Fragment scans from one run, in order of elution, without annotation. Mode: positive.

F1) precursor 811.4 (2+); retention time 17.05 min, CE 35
(736.7 1.00) (680.2 0.50) (737.4 0.35) (788.5 0.22) (681.0 0.19) (1165.5 0.17) (793.6 0.16) (666.5 0.14) (722.8 0.12) (1164.5 0.10) (1066.4 0.09) (1222.6 0.07) (728.4 0.06) (1166.5 0.05) (665.8 0.05) (1065.5 0.05) (723.5 0.04) (727.7 0.04) (995.5 0.03) (1221.6 0.03) (308.2 0.03) (1223.7 0.02) (994.5 0.02)

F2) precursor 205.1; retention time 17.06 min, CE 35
(188.1 1.00)

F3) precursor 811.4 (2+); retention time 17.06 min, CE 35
(736.8 1.00) (680.3 0.55) (737.5 0.30) (788.4 0.22) (1165.5 0.20) (680.9 0.18) (666.3 0.15) (1164.6 0.12) (1222.6 0.10) (722.8 0.09) (793.4 0.08) (1166.6 0.07) (728.5 0.07) (727.8 0.07) (1065.5 0.06) (1066.5 0.06) (666.9 0.05) (439.2 0.04) (794.2 0.03) (1067.4 0.03) (308.2 0.03) (1221.6 0.03) (801.9 0.03) (995.5 0.03)

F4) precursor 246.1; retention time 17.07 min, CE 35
(204.1 1.00) (228.1 0.93) (200.2 0.37) (180.3 0.33) (218.1 0.31) (208.1 0.28) (202.2 0.26) (148.2 0.18) (177.1 0.17) (229.1 0.14) (196.7 0.14) (236.8 0.12) (211.2 0.11) (221.9 0.10) (72.3 0.10) (186.3 0.08) (219.4 0.08) (123.4 0.08) (190.4 0.08) (132.3 0.08) (130.3 0.07) (160.3 0.07) (237.7 0.07) (222.9 0.07) (214.1 0.07) (163.2 0.06) (102.3 0.06) (171.1 0.06) (145.3 0.06) (125.0 0.05) (86.3 0.05) (184.2 0.05) (96.2 0.05) (151.1 0.05) (217.0 0.04) (210.0 0.03)

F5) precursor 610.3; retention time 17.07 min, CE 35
(449.2 1.00) (398.2 0.89) (397.2 0.59) (448.2 0.56) (578.3 0.32) (195.1 0.15) (437.2 0.13) (366.2 0.12) (369.1 0.09) (365.2 0.09) (436.1 0.09) (236.2 0.07) (368.2 0.06) (196.2 0.06) (577.2 0.05) (337.1 0.04) (237.3 0.04) (592.2 0.03) (435.3 0.03) (434.2 0.03) (349.2 0.03) (367.5 0.03) (354.2 0.02) (380.1 0.02) (192.3 0.02)

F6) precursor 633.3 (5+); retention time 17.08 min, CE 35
(746.5 1.00) (717.8 0.80) (597.4 0.71) (742.0 0.33) (713.6 0.26) (745.1 0.24) (619.3 0.20) (622.9 0.18) (620.9 0.18) (730.6 0.18) (610.9 0.18) (599.8 0.17) (594.1 0.16) (607.5 0.15) (615.5 0.15) (769.8 0.13) (606.7 0.12) (738.9 0.12) (726.4 0.12) (720.5 0.11) (588.0 0.09) (762.9 0.09) (596.2 0.08) (593.2 0.08) (605.5 0.08) (767.1 0.07) (611.9 0.07) (574.5 0.07) (681.0 0.07) (614.6 0.07) (590.6 0.07) (763.6 0.06) (617.7 0.06) (603.4 0.06) (765.6 0.06) (748.8 0.06)

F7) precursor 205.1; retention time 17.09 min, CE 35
(188.1 1.00)

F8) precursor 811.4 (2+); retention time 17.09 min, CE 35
(736.8 1.00) (680.2 0.45) (788.5 0.22) (1165.6 0.20) (737.5 0.20) (680.9 0.18) (666.3 0.17) (723.0 0.15) (793.7 0.12) (1222.5 0.09) (1164.6 0.08) (1066.5 0.06) (1166.5 0.06) (995.4 0.05) (1065.3 0.05) (728.0 0.05) (666.9 0.04) (1221.5 0.03) (308.2 0.03) (794.4 0.02) (439.0 0.02) (802.1 0.02)

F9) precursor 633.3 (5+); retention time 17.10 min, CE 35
(746.5 1.00) (717.9 0.77) (597.4 0.48) (745.9 0.24) (621.0 0.22) (713.5 0.17) (607.1 0.15) (610.7 0.14) (720.5 0.14) (594.0 0.13) (742.2 0.13) (622.9 0.12) (730.5 0.11) (619.5 0.11) (615.6 0.10) (769.6 0.09) (574.4 0.09) (614.5 0.09) (596.2 0.09) (762.8 0.08) (612.5 0.08) (617.7 0.07) (744.8 0.07) (758.6 0.07) (603.4 0.07) (748.7 0.07) (591.7 0.07) (716.2 0.06) (581.2 0.06) (763.5 0.06) (737.8 0.05) (738.8 0.05) (725.8 0.05) (584.5 0.05) (593.2 0.05) (765.9 0.05)

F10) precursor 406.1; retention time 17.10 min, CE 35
(353.0 1.00) (207.1 0.88) (249.1 0.86) (189.1 0.40) (165.2 0.31) (231.0 0.30) (335.0 0.25) (248.1 0.16) (266.1 0.11) (133.1 0.05) (388.8 0.05) (317.0 0.04) (212.4 0.02)

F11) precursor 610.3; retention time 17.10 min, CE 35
(449.2 1.00) (398.2 0.94) (397.2 0.70) (448.2 0.70) (578.4 0.31) (195.2 0.16) (437.2 0.16) (366.2 0.14) (436.2 0.10) (365.2 0.09) (368.2 0.09) (577.5 0.09) (236.2 0.09) (369.2 0.08) (196.1 0.06) (592.3 0.06) (237.2 0.04) (349.3 0.03) (174.3 0.03) (435.3 0.03) (224.3 0.03) (593.3 0.03) (367.1 0.03) (581.4 0.03) (413.3 0.02) (192.2 0.02)

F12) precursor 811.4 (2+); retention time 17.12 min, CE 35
(736.6 1.00) (680.5 0.43) (679.8 0.23) (737.4 0.18) (788.2 0.18) (666.1 0.17) (722.7 0.14) (1165.5 0.13) (1164.5 0.13) (793.2 0.08) (1222.5 0.07) (1065.5 0.06) (1066.5 0.06) (1221.5 0.06) (727.7 0.06) (789.0 0.05) (794.0 0.05) (1166.5 0.04) (723.4 0.04) (666.9 0.04) (728.4 0.03) (994.4 0.03) (801.7 0.03) (995.5 0.03) (456.2 0.02)

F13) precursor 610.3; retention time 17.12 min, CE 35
(449.3 1.00) (398.2 0.92) (397.2 0.50) (448.2 0.49) (578.2 0.36) (195.1 0.15) (369.3 0.12) (437.3 0.09) (365.2 0.09) (366.2 0.08) (196.2 0.08) (436.4 0.08) (236.2 0.07) (368.2 0.05) (237.2 0.05) (592.6 0.05) (593.3 0.04) (414.3 0.03) (435.6 0.03) (224.4 0.03) (225.3 0.03) (561.2 0.02) (434.3 0.02)

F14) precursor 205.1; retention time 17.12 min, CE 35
(188.1 1.00)

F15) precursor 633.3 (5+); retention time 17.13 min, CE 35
(746.5 1.00) (718.0 0.65) (597.6 0.41) (621.1 0.20) (720.6 0.18) (610.8 0.17) (745.3 0.15) (763.2 0.15) (607.4 0.11) (742.5 0.09) (713.4 0.08) (769.9 0.08) (741.7 0.08) (614.7 0.08) (618.7 0.08) (593.9 0.08) (730.6 0.07) (591.6 0.07) (600.1 0.07) (722.6 0.07) (737.9 0.07) (623.0 0.07) (617.8 0.06) (619.7 0.06) (603.7 0.06) (749.2 0.06) (581.7 0.05) (612.4 0.05) (584.8 0.05) (596.7 0.05) (740.7 0.05) (601.5 0.05) (739.0 0.05) (765.5 0.04) (574.8 0.04) (734.7 0.04)

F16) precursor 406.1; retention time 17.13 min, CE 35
(353.0 1.00) (249.1 0.71) (207.1 0.71) (189.1 0.34) (165.2 0.31) (231.0 0.20) (335.0 0.17) (266.0 0.13) (248.0 0.09) (388.8 0.06) (133.2 0.05) (371.0 0.05) (317.1 0.05) (179.2 0.02)

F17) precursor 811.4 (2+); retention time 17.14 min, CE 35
(736.8 1.00) (680.3 0.69) (737.5 0.39) (788.5 0.23) (1165.6 0.16) (680.9 0.16) (666.3 0.13) (793.6 0.11) (1222.5 0.09) (722.8 0.09) (1066.6 0.08) (723.6 0.06) (1065.4 0.06) (1166.6 0.06) (1164.6 0.05) (794.4 0.05) (657.7 0.04) (1221.5 0.04) (666.9 0.04) (1223.6 0.04) (728.4 0.04) (1067.6 0.03) (995.3 0.03) (764.4 0.03) (727.7 0.03) (801.9 0.02) (308.3 0.02) (1137.6 0.02) (994.2 0.02) (538.3 0.02) (665.6 0.02)

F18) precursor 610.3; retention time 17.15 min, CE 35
(449.2 1.00) (398.3 0.89) (448.2 0.59) (397.2 0.58) (578.3 0.32) (195.1 0.17) (366.3 0.11) (437.2 0.11) (436.2 0.10) (369.2 0.10) (236.2 0.09) (577.4 0.08) (368.1 0.08) (365.2 0.07) (196.2 0.05) (593.2 0.04) (237.3 0.04) (592.1 0.04) (435.3 0.03) (174.1 0.03) (337.2 0.03) (224.3 0.02) (414.3 0.02) (349.1 0.02) (380.2 0.02) (381.3 0.02) (405.2 0.02)

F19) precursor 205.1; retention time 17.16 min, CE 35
(188.1 1.00)

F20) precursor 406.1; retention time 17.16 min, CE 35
(249.2 1.00) (353.0 0.93) (207.1 0.88) (165.2 0.29) (189.2 0.27) (231.2 0.21) (335.0 0.17) (248.2 0.14) (388.1 0.11) (265.9 0.10) (230.1 0.09) (347.9 0.07) (384.4 0.06) (133.3 0.06) (370.7 0.04) (188.6 0.04) (127.3 0.04) (396.7 0.04) (294.6 0.04) (316.6 0.04) (301.5 0.03) (361.0 0.03) (145.0 0.03) (307.2 0.03) (282.1 0.03) (392.7 0.02) (310.5 0.02) (222.2 0.02) (389.0 0.02)

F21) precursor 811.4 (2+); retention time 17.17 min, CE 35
(737.0 1.00) (680.4 0.55) (1165.6 0.18) (788.3 0.17) (666.2 0.13) (793.7 0.09) (722.7 0.08) (1222.5 0.07) (1164.5 0.06) (728.0 0.06) (1066.5 0.05) (723.4 0.05) (666.9 0.05) (1065.5 0.05) (789.1 0.05) (1166.7 0.05) (1221.5 0.04) (681.3 0.04) (995.5 0.04) (308.2 0.02) (1223.7 0.02)

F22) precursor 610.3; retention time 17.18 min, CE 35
(448.2 1.00) (398.3 0.92) (449.2 0.89) (397.3 0.87) (578.3 0.34) (195.1 0.19) (577.3 0.17) (436.1 0.15) (366.3 0.12) (365.2 0.12) (369.2 0.11) (368.3 0.10) (437.2 0.08) (236.2 0.08) (196.2 0.05) (592.2 0.05) (435.4 0.03) (337.2 0.03) (237.3 0.03) (367.4 0.03) (593.3 0.03) (348.2 0.03) (224.2 0.03) (434.2 0.02) (381.2 0.02) (174.2 0.02)

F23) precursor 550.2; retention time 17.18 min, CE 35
(532.1 1.00) (399.0 0.38) (417.3 0.35) (514.1 0.32) (339.1 0.32) (533.2 0.31) (177.3 0.29) (320.1 0.29) (537.6 0.25) (302.1 0.25) (514.8 0.23) (543.5 0.21) (483.2 0.18) (338.4 0.18) (352.9 0.18) (387.6 0.17) (538.3 0.13) (505.2 0.13) (388.3 0.13) (321.2 0.11) (371.8 0.11) (455.9 0.10) (358.4 0.10) (438.4 0.10) (418.0 0.10) (346.4 0.09) (329.3 0.09) (484.7 0.09) (521.4 0.09) (229.7 0.09) (504.2 0.09) (284.0 0.08) (430.1 0.08) (479.7 0.08) (309.4 0.08) (205.1 0.08)

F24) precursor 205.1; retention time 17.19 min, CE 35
(188.1 1.00)

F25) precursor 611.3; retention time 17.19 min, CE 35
(449.3 1.00) (450.2 0.98) (399.2 0.85) (398.2 0.72) (579.4 0.44) (397.2 0.40) (448.2 0.27) (367.3 0.15) (437.1 0.15) (196.2 0.15) (366.2 0.13) (195.2 0.12) (438.2 0.12) (578.1 0.12) (370.1 0.10) (369.2 0.09) (236.1 0.08) (436.2 0.07) (237.2 0.07) (593.5 0.07) (197.3 0.07) (368.1 0.06) (365.2 0.06) (594.4 0.06) (435.5 0.04) (174.2 0.03) (382.2 0.03) (405.9 0.03) (350.2 0.03) (415.2 0.02) (434.4 0.02) (349.2 0.02) (243.2 0.02)

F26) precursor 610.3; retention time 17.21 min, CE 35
(449.2 1.00) (398.3 0.96) (448.2 0.64) (397.2 0.56) (578.2 0.35) (195.1 0.16) (437.3 0.12) (366.2 0.10) (436.2 0.10) (369.1 0.09) (365.2 0.08) (236.3 0.07) (237.2 0.07) (368.1 0.05) (196.2 0.05) (592.3 0.05) (593.3 0.05) (577.3 0.04) (174.2 0.03) (435.1 0.03) (367.3 0.02) (338.4 0.02) (381.2 0.02) (405.0 0.02)

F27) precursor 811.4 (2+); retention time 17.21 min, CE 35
(736.8 1.00) (680.2 0.59) (737.5 0.31) (1165.5 0.21) (788.3 0.15) (681.0 0.15) (666.2 0.13) (722.8 0.12) (728.1 0.09) (794.0 0.08) (1222.6 0.08) (789.1 0.07) (1164.5 0.07) (1066.6 0.07) (723.6 0.06) (793.3 0.06) (995.4 0.05) (667.0 0.05) (1166.6 0.05) (1065.6 0.05) (538.4 0.03) (1223.5 0.03) (456.3 0.03) (1221.6 0.03) (1067.6 0.02) (994.4 0.02)

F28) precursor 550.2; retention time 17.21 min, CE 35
(417.0 1.00) (532.4 0.50) (338.7 0.38) (453.0 0.35) (536.4 0.34) (537.3 0.26) (541.6 0.24) (538.0 0.23) (514.3 0.22) (470.0 0.19) (476.0 0.19) (303.2 0.18) (453.6 0.14) (320.4 0.12) (442.0 0.12) (435.4 0.12) (302.0 0.11) (434.4 0.11) (347.9 0.11) (253.0 0.11) (432.1 0.11) (503.8 0.10) (526.8 0.10) (540.5 0.09) (273.4 0.09) (527.4 0.08) (231.3 0.08) (502.1 0.08) (488.2 0.07) (535.5 0.07) (376.3 0.07) (428.9 0.07) (519.0 0.07) (298.3 0.07) (418.1 0.06) (371.2 0.06)

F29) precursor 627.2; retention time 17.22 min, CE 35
(465.0 1.00) (303.1 0.35) (609.1 0.05) (446.9 0.03) (608.2 0.03)

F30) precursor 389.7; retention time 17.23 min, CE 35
(217.1 1.00) (200.1 0.38) (381.1 0.34) (354.2 0.18) (375.6 0.16) (372.2 0.14) (156.2 0.11) (323.2 0.07) (281.6 0.06) (345.2 0.06) (191.2 0.05) (190.1 0.05) (367.2 0.04) (381.7 0.04) (218.2 0.04) (368.1 0.04) (332.1 0.04) (273.0 0.04) (271.2 0.04) (172.1 0.03) (359.2 0.03) (120.1 0.02) (308.0 0.02) (301.3 0.02) (325.6 0.02) (371.2 0.02) (201.1 0.02)

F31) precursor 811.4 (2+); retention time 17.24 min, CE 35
(736.8 1.00) (680.2 0.60) (737.5 0.43) (788.5 0.30) (680.9 0.27) (1165.6 0.17) (666.2 0.15) (1164.7 0.11) (728.0 0.10) (722.8 0.10) (793.7 0.10) (1066.5 0.09) (1222.7 0.08) (1221.8 0.07) (1166.6 0.06) (667.0 0.06) (723.4 0.06) (308.2 0.04) (456.3 0.04) (802.1 0.03) (1065.5 0.03) (1067.4 0.03) (764.6 0.03) (1359.5 0.03) (994.5 0.02) (995.4 0.02) (794.9 0.02) (1223.9 0.02) (728.9 0.02) (683.0 0.02)

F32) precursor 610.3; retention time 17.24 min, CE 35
(398.2 1.00) (449.2 0.97) (448.2 0.61) (397.2 0.54) (578.3 0.35) (195.1 0.17) (437.3 0.15) (366.3 0.11) (369.2 0.10) (436.2 0.10) (368.2 0.09) (365.2 0.07) (577.3 0.06) (196.2 0.06) (236.2 0.05) (435.4 0.04) (593.3 0.03) (592.3 0.03) (337.2 0.03) (367.5 0.03) (414.2 0.03) (174.1 0.03) (237.3 0.03) (224.1 0.02) (434.1 0.02) (591.6 0.02) (349.3 0.02) (381.2 0.02) (336.3 0.02) (192.3 0.02)

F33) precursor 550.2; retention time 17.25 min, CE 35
(531.9 1.00) (416.9 0.59) (532.8 0.55) (514.7 0.45) (453.1 0.41) (455.1 0.36) (468.9 0.35) (339.1 0.29) (518.9 0.28) (506.4 0.25) (372.8 0.25) (528.5 0.24) (377.5 0.22) (388.3 0.21) (485.1 0.18) (522.6 0.18) (433.1 0.17) (505.5 0.16) (272.1 0.16) (371.3 0.15) (490.4 0.14) (408.8 0.13) (523.6 0.13) (540.7 0.13) (356.9 0.12) (341.1 0.12) (448.0 0.12) (256.2 0.12) (284.0 0.12) (513.2 0.11) (299.5 0.11) (537.3 0.10) (394.0 0.10) (493.1 0.10) (448.9 0.10) (450.9 0.10)

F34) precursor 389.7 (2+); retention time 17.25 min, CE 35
(562.2 1.00) (217.1 0.57) (381.0 0.24) (200.1 0.22) (545.2 0.15) (372.3 0.14) (563.3 0.13) (544.1 0.12) (588.1 0.11) (735.2 0.10) (354.1 0.08) (375.7 0.08) (156.3 0.07) (561.4 0.06) (367.0 0.06) (371.1 0.06) (368.1 0.04) (345.2 0.04) (307.9 0.04) (434.3 0.04) (707.2 0.04) (325.6 0.04) (323.1 0.04) (191.2 0.03) (381.8 0.03) (281.7 0.03) (343.3 0.03) (309.2 0.03) (190.3 0.02) (376.4 0.02) (357.1 0.02) (736.2 0.02) (589.1 0.02) (120.2 0.02) (680.3 0.02) (272.6 0.02)

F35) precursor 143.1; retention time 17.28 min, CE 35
(125.2 1.00) (122.2 0.09) (97.2 0.07) (122.8 0.06) (102.2 0.06) (131.1 0.05) (115.2 0.04) (134.1 0.04)

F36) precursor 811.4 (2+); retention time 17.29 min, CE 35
(737.0 1.00) (680.4 0.55) (788.3 0.20) (1165.5 0.17) (736.3 0.15) (666.2 0.12) (722.8 0.12) (1066.5 0.10) (793.6 0.09) (679.8 0.08) (1222.6 0.07) (728.1 0.07) (1164.6 0.07) (1166.6 0.07) (737.9 0.06) (789.1 0.06) (723.5 0.05) (1221.7 0.04) (794.5 0.04) (1065.7 0.04) (667.0 0.03) (802.0 0.03) (681.6 0.03) (995.6 0.02) (1223.6 0.02) (308.2 0.02)

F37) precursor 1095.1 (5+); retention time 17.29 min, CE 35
(1340.2 1.00) (1427.1 0.71) (1335.7 0.30) (1426.4 0.23) (598.0 0.15) (1460.1 0.14) (1333.2 0.14) (1336.4 0.11) (1304.5 0.10) (1063.0 0.09) (1293.4 0.09) (1308.2 0.08) (1318.3 0.08) (491.0 0.08) (1300.6 0.07) (1322.7 0.07) (1459.4 0.07) (1331.1 0.06) (1072.4 0.06) (1460.7 0.06) (1448.1 0.06) (1284.1 0.06) (1722.1 0.05) (1345.0 0.05) (1421.2 0.05) (980.4 0.05) (1454.3 0.05) (1215.7 0.05) (1940.1 0.05) (1065.3 0.05) (1415.7 0.05) (798.8 0.04) (1408.6 0.04) (1871.4 0.04) (740.6 0.04) (1338.2 0.04)

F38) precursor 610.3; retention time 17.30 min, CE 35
(398.2 1.00) (449.2 0.95) (397.2 0.50) (448.2 0.46) (578.4 0.31) (437.2 0.15) (366.2 0.14) (195.2 0.12) (236.2 0.10) (369.2 0.10) (436.2 0.09) (577.6 0.08) (368.4 0.06) (196.3 0.05) (365.2 0.05) (237.3 0.05) (224.2 0.04) (593.2 0.04) (348.3 0.03) (174.2 0.03) (592.4 0.03) (414.3 0.02) (337.3 0.02) (399.3 0.02) (349.3 0.02) (225.2 0.02) (204.3 0.02)

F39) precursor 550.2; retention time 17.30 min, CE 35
(532.5 1.00) (468.9 0.52) (515.0 0.42) (417.0 0.41) (514.2 0.40) (490.6 0.35) (533.4 0.31) (522.5 0.28) (543.3 0.28) (320.1 0.25) (338.9 0.25) (270.4 0.20) (540.2 0.20) (521.8 0.19) (303.1 0.17) (475.2 0.16) (452.3 0.16) (437.2 0.14) (537.5 0.14) (492.4 0.13) (324.8 0.13) (288.5 0.13) (403.2 0.13) (399.0 0.12) (381.4 0.11) (334.3 0.10) (488.1 0.10) (434.3 0.10) (386.5 0.09) (453.1 0.09) (418.0 0.09) (427.5 0.09) (380.1 0.08) (385.3 0.08) (491.2 0.08) (516.2 0.08)

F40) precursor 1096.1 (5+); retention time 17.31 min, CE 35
(1340.7 1.00) (1427.3 0.42) (1336.3 0.21) (1460.2 0.17) (1428.0 0.14) (1421.8 0.10) (598.0 0.09) (1305.0 0.08) (1460.8 0.08) (1066.9 0.07) (1426.7 0.06) (1293.7 0.05) (981.6 0.05) (1069.1 0.05) (1294.3 0.05) (1290.9 0.05) (1308.5 0.05) (1454.4 0.04) (1329.1 0.04) (1333.7 0.04) (491.5 0.04) (1072.8 0.04) (1322.6 0.04) (980.5 0.04) (1871.5 0.04) (1067.6 0.03) (1420.9 0.03) (1279.8 0.03) (1288.0 0.03) (1318.4 0.03) (1284.6 0.03) (798.2 0.03) (598.9 0.03) (1061.4 0.03) (1304.1 0.03) (1241.9 0.03)

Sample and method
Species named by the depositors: Spinacia oleracea
Acquired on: LTQ-FT (Thermo Fisher Scientific)
Run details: organism: Spinacia oleracea; cultivar: Nihon; tissue: leaf
Data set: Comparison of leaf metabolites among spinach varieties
